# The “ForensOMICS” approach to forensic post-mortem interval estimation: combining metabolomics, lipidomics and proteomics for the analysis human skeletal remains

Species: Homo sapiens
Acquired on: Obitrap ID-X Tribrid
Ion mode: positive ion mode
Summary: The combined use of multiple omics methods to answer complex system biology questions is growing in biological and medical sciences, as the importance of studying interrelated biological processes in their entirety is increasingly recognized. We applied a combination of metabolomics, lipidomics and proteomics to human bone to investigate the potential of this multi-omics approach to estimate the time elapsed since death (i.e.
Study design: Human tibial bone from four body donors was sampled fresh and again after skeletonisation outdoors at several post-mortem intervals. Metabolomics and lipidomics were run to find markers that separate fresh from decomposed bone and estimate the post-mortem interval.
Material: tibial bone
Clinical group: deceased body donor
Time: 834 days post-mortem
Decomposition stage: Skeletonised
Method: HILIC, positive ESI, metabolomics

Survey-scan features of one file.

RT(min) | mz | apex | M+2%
1.77 | 303.2308 | 7.9e4 | -
1.77 | 412.3890 | 7.7e4 | -
1.77 | 366.3214 | 6.6e4 | -
1.78 | 283.2623 | 2.1e5 | -
1.78 | 528.4347 | 1.5e5 | -
1.79 | 173.1530 | 2.4e5 | -
1.80 | 724.5110 | 3.8e5 | -
1.80 | 488.3578 | 3.6e5 | -
1.80 | 295.2259 | 2.8e5 | -
1.80 | 345.1537 | 2.4e5 | -
1.80 | 908.5491 | 2.4e5 | -
1.80 | 546.3988 | 2.3e5 | -
1.80 | 497.4232 | 2.2e5 | -
1.80 | 590.4253 | 2.2e5 | -
1.80 | 444.3315 | 2.0e5 | -
1.80 | 484.4105 | 1.8e5 | -
1.80 | 158.1534 | 1.5e5 | -
1.80 | 283.1895 | 1.4e5 | -
1.80 | 445.3350 | 1.3e5 | -
1.80 | 299.1096 | 1.3e5 | -
1.80 | 192.1376 | 1.1e5 | -
1.80 | 279.1947 | 1.0e5 | -
1.81 | 672.4091 | 3.7e5 | -
1.81 | 628.4619 | 3.3e5 | -
1.81 | 710.4952 | 2.8e5 | -
1.81 | 666.9712 | 2.4e5 | -
1.81 | 541.4162 | 2.2e5 | -
1.81 | 541.4491 | 2.0e5 | -
1.81 | 279.2310 | 1.9e5 | -
1.82 | 688.4825 | 3.8e5 | -
1.82 | 746.5241 | 3.7e5 | -
1.82 | 760.5768 | 3.5e5 | -
1.82 | 532.3836 | 3.5e5 | -
1.82 | 849.5166 | 3.3e5 | -
1.82 | 563.4299 | 3.3e5 | -
1.82 | 576.4095 | 3.3e5 | -
1.82 | 754.5220 | 3.2e5 | -
1.82 | 790.5491 | 2.9e5 | -
1.82 | 291.2157 | 2.8e5 | -
1.82 | 100.5207 | 2.6e5 | -
1.82 | 100.5228 | 2.5e5 | -
1.82 | 732.5085 | 2.5e5 | -
1.82 | 716.5143 | 2.4e5 | -
1.82 | 768.5371 | 2.3e5 | -
1.82 | 105.4126 | 2.1e5 | -
1.82 | 110.3043 | 2.0e5 | -
1.82 | 634.4513 | 1.9e5 | -
1.82 | 105.4146 | 1.9e5 | -
1.82 | 813.0656 | 1.7e5 | -
1.82 | 100.6323 | 1.4e5 | -
1.82 | 100.6341 | 1.2e5 | -
1.82 | 110.4160 | 1.2e5 | -
1.82 | 105.5241 | 1.1e5 | -
1.82 | 115.3078 | 1.0e5 | -
1.82 | 553.7234 | 9.3e4 | -
1.83 | 585.4425 | 3.7e5 | -
1.83 | 461.3631 | 2.5e5 | -
1.83 | 297.2414 | 2.5e5 | -
1.83 | 470.8651 | 1.9e5 | -
1.83 | 524.3207 | 1.8e5 | -
1.83 | 678.4766 | 1.6e5 | -
1.83 | 390.2122 | 1.2e5 | -
1.83 | 777.5732 | 1.2e5 | -
1.84 | 541.4033 | 3.5e5 | -
1.84 | 279.2159 | 1.5e5 | -
1.84 | 622.1030 | 1.2e5 | -
1.86 | 936.5649 | 3.6e5 | -
1.86 | 521.3261 | 3.2e5 | -
1.86 | 620.4356 | 2.9e5 | -
1.86 | 804.6026 | 2.6e5 | -
1.86 | 848.6274 | 2.6e5 | -
1.86 | 766.5280 | 2.4e5 | -
1.86 | 235.1897 | 2.4e5 | -
1.86 | 358.2405 | 2.1e5 | -
1.86 | 791.5923 | 2.1e5 | -
1.86 | 760.5397 | 1.9e5 | -
1.86 | 722.5035 | 1.8e5 | -
1.86 | 892.6536 | 1.5e5 | -
1.86 | 101.0593 | 1.4e5 | -
1.86 | 102.2981 | 1.3e5 | -
1.86 | 131.8519 | 8.8e4 | -
1.86 | 892.5394 | 3.5e5 | -
1.86 | 799.5539 | 1.8e5 | -
1.86 | 651.9833 | 1.6e5 | -
1.86 | 569.3506 | 1.3e5 | -
1.86 | 102.2999 | 1.3e5 | -
1.87 | 461.3484 | 2.8e5 | -
1.87 | 543.8979 | 2.8e5 | -
1.87 | 494.8108 | 2.3e5 | -
1.87 | 664.4604 | 1.9e5 | -
1.87 | 115.1962 | 1.3e5 | -
1.87 | 115.1981 | 1.2e5 | -
1.87 | 107.1918 | 6.4e4 | -
1.88 | 776.5711 | 3.5e5 | -
1.88 | 673.4944 | 3.1e5 | -
1.88 | 477.3573 | 2.7e5 | -
1.88 | 537.4046 | 2.5e5 | -
1.88 | 299.2572 | 1.9e5 | -
1.88 | 455.3445 | 1.6e5 | -
1.88 | 573.3567 | 1.3e5 | -
